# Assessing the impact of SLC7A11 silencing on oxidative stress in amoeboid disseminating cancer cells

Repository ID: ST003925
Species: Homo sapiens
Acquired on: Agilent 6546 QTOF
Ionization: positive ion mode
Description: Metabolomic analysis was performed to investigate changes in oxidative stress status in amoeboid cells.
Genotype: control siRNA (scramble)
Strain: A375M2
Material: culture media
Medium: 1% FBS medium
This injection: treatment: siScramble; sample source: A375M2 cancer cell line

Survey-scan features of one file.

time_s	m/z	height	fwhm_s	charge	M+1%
8	413.263	8.4e3	5	-	-
8	927.667	8.0e3	5	1	52
10	122.070	1.9e4	3	-	-
10	574.457	1.5e4	5	1	53
11	339.371	2.5e4	5	1	21
11	282.903	1.1e4	4	-	-
11	328.896	8.4e3	5	-	-
11	599.360	7.7e3	6	-	-
11	534.381	6.0e3	4	-	-
12	198.939	4.5e4	5	1	15
12	140.916	2.7e4	5	-	-
12	110.008	1.9e4	18	-	-
12	143.996	1.5e4	8	-	-
12	344.873	1.5e4	6	-	-
12	162.972	1.2e4	6	-	-
12	128.018	1.2e4	6	-	-
12	474.831	9.4e3	4	-	-
12	458.853	7.4e3	4	-	-
12	385.170	6.1e3	6	-	-
13	126.967	6.7e3	8	-	-
16	186.006	9.9e3	18	-	-
20	136.930	2.3e4	8	-	-
20	627.646	9.2e3	16	1	48
25	160.179	2.0e4	10	-	-
25	140.001	1.1e4	20	-	-
26	126.127	4.3e4	11	1	13
26	120.935	2.1e4	8	-	-
26	143.153	1.2e4	9	-	-
28	204.887	9.9e3	9	-	-
32	252.863	8.4e3	14	-	-
33	298.868	2.1e4	17	-	-
33	320.850	7.3e3	13	-	-
34	101.949	2.5e4	6	-	-
34	126.935	1.3e4	18	-	-
34	118.946	8.8e3	23	-	-
34	224.885	6.2e3	11	-	-
35	282.891	8.4e3	15	-	-
36	233.889	6.7e3	18	-	-
37	117.930	2.1e4	14	-	-
37	450.807	9.1e3	17	-	-
37	174.877	7.5e3	25	-	-
37	304.885	6.3e3	11	-	-
38	236.898	4.0e4	21	-	-
39	428.826	2.6e4	28	-	-
39	109.942	6.5e3	16	-	-
39	410.815	6.1e3	28	-	-
39	258.880	6.1e3	17	-	-
40	218.888	8.2e3	21	-	-
41	226.895	9.5e3	20	-	-
43	218.909	1.1e4	24	-	-
44	612.780	8.6e3	19	-	-
45	414.838	3.4e4	19	-	-
45	434.842	1.1e4	23	-	-
46	207.922	1.4e4	19	-	-
46	196.916	1.3e4	18	-	-
46	420.854	1.2e4	20	-	-
47	200.928	2.6e4	20	-	-
47	302.890	2.0e4	22	-	-
47	228.922	1.3e4	19	-	-
47	239.965	1.1e4	29	-	-
49	314.877	1.1e4	20	-	-
50	590.800	2.3e4	22	1	8
50	198.917	1.7e4	18	-	-
50	278.905	1.2e4	21	-	-
51	398.872	3.4e4	20	-	-
51	396.827	1.0e4	20	-	-
51	788.742	7.9e3	19	-	-
51	152.907	6.6e3	13	-	-
52	752.774	6.1e3	17	-	-
53	604.788	9.4e3	28	-	-
53	596.814	7.5e3	19	-	-
53	402.857	6.3e3	21	-	-
54	124.086	9.2e3	26	-	-
54	427.825	7.5e3	23	-	-
55	574.833	1.5e4	23	-	-
55	610.803	8.7e3	23	-	-
55	200.937	6.2e3	28	-	-
55	772.776	5.9e3	20	-	-
56	412.860	2.9e4	27	-	-
56	358.880	1.3e4	26	-	-
56	394.871	7.6e3	29	-	-
57	619.753	6.2e3	19	-	-
58	942.726	8.0e3	26	-	-
58	786.765	7.2e3	19	-	-
59	766.763	1.4e4	22	1	15
59	123.054	7.4e3	18	-	-
59	118.085	6.1e3	27	-	-
60	594.839	6.8e3	15	-	-
61	922.004	3.0e4	116	1	23
61	750.795	1.1e4	23	-	-
61	926.760	8.6e3	44	-	-
61	603.786	6.2e3	21	-	-
62	126.054	1.3e4	46	-	-
63	1118.690	8.6e3	32	-	-
63	1314.649	5.9e3	12	-	-
64	405.844	1.5e4	48	-	-
65	581.807	2.2e4	35	-	-
65	728.817	2.0e4	27	1	8
66	1080.742	1.6e4	25	1	13
66	1102.721	8.8e3	37	-	-
67	904.779	1.6e4	25	-	-
67	1109.693	9.4e3	23	-	-
67	933.731	6.4e3	29	-	-
67	551.866	6.3e3	11	-	-
67	1278.688	6.0e3	33	-	-
68	880.820	1.1e4	27	-	-
69	252.142	1.5e4	115	1	23
69	704.858	1.4e4	27	-	-
70	1056.782	9.0e3	25	1	17
70	757.768	8.9e3	21	-	-
70	1100.769	7.6e3	12	-	-
71	1078.763	2.5e4	32	1	12
71	1430.690	1.0e4	29	1	30
71	160.964	8.9e3	41	-	-
71	112.954	6.0e3	42	-	-
72	528.895	2.7e4	27	-	-
72	902.800	2.6e4	34	1	11
72	1094.730	2.4e4	33	-	-
72	1270.692	1.1e4	35	1	19
73	726.838	3.2e4	39	1	8
73	1452.669	9.6e3	37	-	-
74	1254.726	1.8e4	28	1	12
74	1080.761	7.1e3	48	-	-
76	1232.746	6.7e3	23	-	-
76	419.084	6.3e3	43	-	-
77	918.768	2.7e4	44	1	10
78	1276.706	1.3e4	43	1	27
79	158.968	4.4e4	57	1	4
80	1468.634	1.2e4	39	-	-
80	140.957	9.0e3	38	-	-
81	110.939	9.1e3	34	-	-
84	742.805	3.9e4	51	-	-
85	1116.709	2.0e4	55	-	-
85	568.845	7.0e3	68	-	-
86	924.781	1.8e4	56	1	11
86	1292.672	1.7e4	46	-	-
87	1100.743	1.7e4	48	-	-
89	748.819	1.7e4	69	-	-
89	1308.638	6.9e3	43	-	-
89	1490.613	6.3e3	19	-	-
89	551.868	5.9e3	47	-	-
90	567.846	7.0e3	63	-	-
92	1314.663	7.5e3	8	-	-
93	704.860	5.9e3	14	-	-
95	552.871	7.4e3	10	-	-
97	214.926	1.4e4	22	-	-
97	1122.725	7.4e3	50	-	-
98	392.883	7.7e3	106	-	-
99	396.895	2.5e4	69	-	-
100	356.891	1.1e4	101	-	-
100	1314.651	8.9e3	49	-	-
101	572.857	2.1e4	71	-	-
101	198.961	1.9e4	20	-	-
102	940.747	2.2e4	66	1	13
102	1132.676	9.0e3	75	-	-
103	375.903	1.0e4	92	-	-
103	1308.640	5.9e3	23	-	-
105	123.054	8.8e3	77	-	-
106	1154.654	6.1e3	50	-	-
106	1330.617	5.9e3	30	-	-
107	764.785	2.8e4	52	-	-
108	956.714	1.2e4	82	-	-
108	211.143	1.2e4	128	-	-
108	1138.690	9.4e3	48	-	-
109	962.728	1.1e4	47	-	-
109	766.765	5.9e3	54	-	-
110	196.916	1.3e4	47	-	-
110	946.763	7.7e3	53	-	-
111	780.752	1.5e4	61	-	-
113	121.050	3.8e4	79	-	-
114	588.823	3.5e4	71	-	-
114	770.801	8.2e3	62	-	-
117	372.869	3.1e4	98	-	-
117	786.766	1.3e4	56	-	-
120	594.838	9.2e3	68	-	-
120	1154.666	6.7e3	15	-	-
121	398.873	9.1e3	60	-	-
121	574.834	6.3e3	78	-	-
125	220.934	4.0e4	72	-	-
125	406.852	1.6e4	63	-	-
126	418.877	1.1e4	57	-	-
127	978.693	7.8e3	62	-	-
127	200.928	7.7e3	60	-	-
130	202.923	1.5e4	67	-	-
131	808.747	7.1e3	51	-	-
133	214.926	2.0e4	36	-	-
133	984.707	6.1e3	51	-	-
134	196.916	1.7e4	32	-	-
135	230.889	1.3e4	49	-	-
135	590.801	7.3e3	75	-	-
136	212.879	9.3e3	53	-	-
137	824.713	6.0e3	36	-	-
139	610.805	1.5e4	55	-	-
139	802.731	8.7e3	57	-	-
139	748.818	6.0e3	17	-	-
141	412.860	4.6e4	61	-	-
143	198.961	8.0e3	20	-	-
145	550.879	6.4e3	19	-	-
146	444.798	8.2e3	45	-	-
147	632.787	8.8e3	43	-	-
